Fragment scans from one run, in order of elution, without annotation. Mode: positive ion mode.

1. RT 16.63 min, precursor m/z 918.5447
mz <- c(146.986, 565.952, 677.961, 789.903, 789.976)
intensity <- c(93, 81, 52, 52, 100)

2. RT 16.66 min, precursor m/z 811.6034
mz <- c(146.981, 150.124, 184.073, 185.076, 186.080, 239.235, 262.027, 342.307, 625.529, 626.552, 807.573, 808.582, 809.586, 811.600)
intensity <- c(18, 17, 100, 5, 7, 4, 4, 3, 6, 4, 8, 17, 15, 18)

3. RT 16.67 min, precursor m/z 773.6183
mz <- c(146.983, 167.980, 184.073, 185.065, 186.078, 551.505, 756.549, 760.573, 769.568, 770.517, 770.580, 771.523, 771.580, 773.607)
intensity <- c(17, 8, 100, 8, 7, 7, 13, 7, 6, 8, 15, 10, 13, 8)

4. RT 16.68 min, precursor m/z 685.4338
mz <- c(683.429, 685.437)
intensity <- c(6, 100)

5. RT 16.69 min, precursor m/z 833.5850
mz <- c(146.985, 173.075, 184.072, 646.499, 647.499, 648.505, 649.524, 650.559, 652.610, 653.592, 829.548, 830.564, 831.546, 833.589)
intensity <- c(21, 9, 100, 9, 7, 8, 15, 11, 9, 8, 15, 27, 10, 16)

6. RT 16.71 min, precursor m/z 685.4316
mz <- c(184.077, 685.432)
intensity <- c(7, 100)

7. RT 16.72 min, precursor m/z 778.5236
mz <- c(146.979, 184.072, 185.076, 577.513, 597.464, 599.497, 600.478, 721.481, 722.485, 723.486, 754.538, 756.486, 776.525, 778.519)
intensity <- c(93, 100, 19, 36, 26, 54, 18, 17, 18, 50, 28, 24, 16, 33)

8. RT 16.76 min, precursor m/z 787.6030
mz <- c(124.999, 146.982, 184.072, 185.072, 186.072, 603.503, 605.540, 724.508, 780.528, 783.480, 783.559, 784.567, 785.554, 787.612)
intensity <- c(4, 13, 100, 11, 3, 3, 3, 3, 3, 5, 11, 11, 5, 7)

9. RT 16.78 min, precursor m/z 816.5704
mz <- c(135.101, 146.977, 150.127, 151.131, 184.073, 208.007, 757.495, 812.622, 813.457, 813.508, 813.617, 813.672, 814.507, 814.652)
intensity <- c(4, 6, 20, 4, 100, 6, 5, 4, 8, 8, 14, 22, 5, 10)

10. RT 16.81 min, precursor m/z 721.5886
mz <- c(97.073, 149.134, 184.070, 185.067, 203.174, 361.267, 362.272, 364.259, 484.278, 583.510, 685.396, 685.439, 718.541, 719.558)
intensity <- c(10, 10, 42, 15, 11, 100, 19, 36, 20, 27, 13, 14, 10, 19)

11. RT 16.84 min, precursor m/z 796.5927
mz <- c(146.983, 184.073, 591.554, 737.525, 755.514, 756.576, 757.519, 760.605, 768.579, 782.519, 782.558, 794.537, 794.591, 796.596)
intensity <- c(17, 100, 9, 7, 10, 7, 7, 9, 9, 9, 10, 17, 28, 25)

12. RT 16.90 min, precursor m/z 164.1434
mz <- c(120.084, 121.097, 134.099, 135.102, 148.111, 149.120, 150.122, 162.117, 164.143)
intensity <- c(10, 5, 15, 17, 12, 9, 5, 10, 100)

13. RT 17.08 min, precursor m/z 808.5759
mz <- c(124.999, 146.982, 150.127, 184.073, 603.549, 604.526, 625.462, 625.521, 627.520, 645.490, 749.505, 749.527, 806.559, 808.576)
intensity <- c(8, 12, 6, 100, 7, 5, 3, 9, 8, 5, 3, 3, 21, 35)

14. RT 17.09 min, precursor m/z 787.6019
mz <- c(124.994, 184.072, 579.527, 600.489, 601.512, 605.542, 782.542, 783.546, 784.471, 784.572, 785.458, 785.516, 785.560, 787.599)
intensity <- c(6, 100, 5, 8, 7, 9, 5, 22, 6, 14, 4, 11, 6, 17)

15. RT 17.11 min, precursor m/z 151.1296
mz <- c(94.064, 105.053, 106.066, 107.078, 108.080, 120.078, 121.089, 122.090, 134.096, 134.956, 135.104, 136.106, 151.131)
intensity <- c(3, 2, 4, 3, 2, 8, 5, 2, 47, 3, 100, 15, 27)

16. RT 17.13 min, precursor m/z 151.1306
mz <- c(99.879, 104.046, 106.069, 107.070, 120.081, 121.084, 122.101, 133.086, 134.095, 135.105, 136.106, 137.111, 151.129)
intensity <- c(2, 2, 3, 3, 11, 4, 3, 3, 40, 100, 21, 3, 22)

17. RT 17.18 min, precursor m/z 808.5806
mz <- c(146.980, 150.128, 184.072, 185.080, 208.002, 467.252, 603.535, 605.556, 625.512, 626.487, 626.527, 627.491, 806.562, 808.582)
intensity <- c(13, 8, 100, 9, 5, 4, 7, 7, 4, 8, 5, 5, 23, 39)

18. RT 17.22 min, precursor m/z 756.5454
mz <- c(124.999, 146.979, 184.072, 312.320, 331.273, 361.269, 362.256, 573.490, 695.448, 697.464, 752.541, 753.527, 754.534, 756.546)
intensity <- c(8, 32, 100, 7, 7, 13, 14, 11, 9, 8, 16, 16, 36, 45)

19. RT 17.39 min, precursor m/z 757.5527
mz <- c(125.004, 146.982, 184.074, 392.265, 549.482, 551.504, 571.418, 572.466, 574.492, 695.469, 754.475, 754.538, 755.536, 757.553)
intensity <- c(6, 20, 100, 5, 5, 15, 5, 6, 6, 6, 9, 11, 15, 13)

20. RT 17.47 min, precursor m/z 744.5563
mz <- c(146.981, 184.071, 185.074, 186.081, 265.234, 337.243, 463.229, 601.523, 602.510, 603.492, 604.529, 742.507, 742.568, 744.549)
intensity <- c(11, 100, 10, 11, 9, 9, 9, 8, 7, 8, 13, 24, 16, 43)

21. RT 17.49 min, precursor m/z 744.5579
mz <- c(121.097, 125.000, 146.983, 184.072, 185.070, 226.948, 338.276, 537.527, 601.511, 603.536, 605.531, 740.547, 742.541, 744.550)
intensity <- c(4, 14, 9, 100, 6, 6, 4, 6, 6, 7, 7, 5, 12, 26)

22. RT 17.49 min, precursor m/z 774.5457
mz <- c(164.004, 184.074, 185.064, 186.083, 339.288, 723.436, 760.588, 768.592, 770.583, 771.482, 771.522, 772.527, 772.592, 774.554)
intensity <- c(14, 100, 6, 9, 9, 8, 9, 7, 6, 6, 6, 24, 21, 24)

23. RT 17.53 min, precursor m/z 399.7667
mz <- c(163.015, 232.930, 293.175, 295.195, 313.203, 319.194, 321.213, 322.211, 331.215, 337.205, 338.212, 339.222, 340.224, 378.756)
intensity <- c(43, 17, 18, 34, 26, 42, 28, 16, 37, 100, 26, 67, 16, 22)

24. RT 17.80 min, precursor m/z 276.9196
mz <- c(134.948, 180.944, 198.930, 199.928, 210.928, 214.926, 216.941, 217.933, 234.951, 235.947, 236.956, 252.961, 257.951, 257.967)
intensity <- c(7, 15, 35, 12, 9, 9, 56, 12, 100, 14, 16, 7, 12, 14)

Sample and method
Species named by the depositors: Mus musculus
MS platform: maXis 4G
This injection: clinical group: diseased lung; material: lung tissue
Dataset: Subset of metabolome from diseased human lung for protocol example
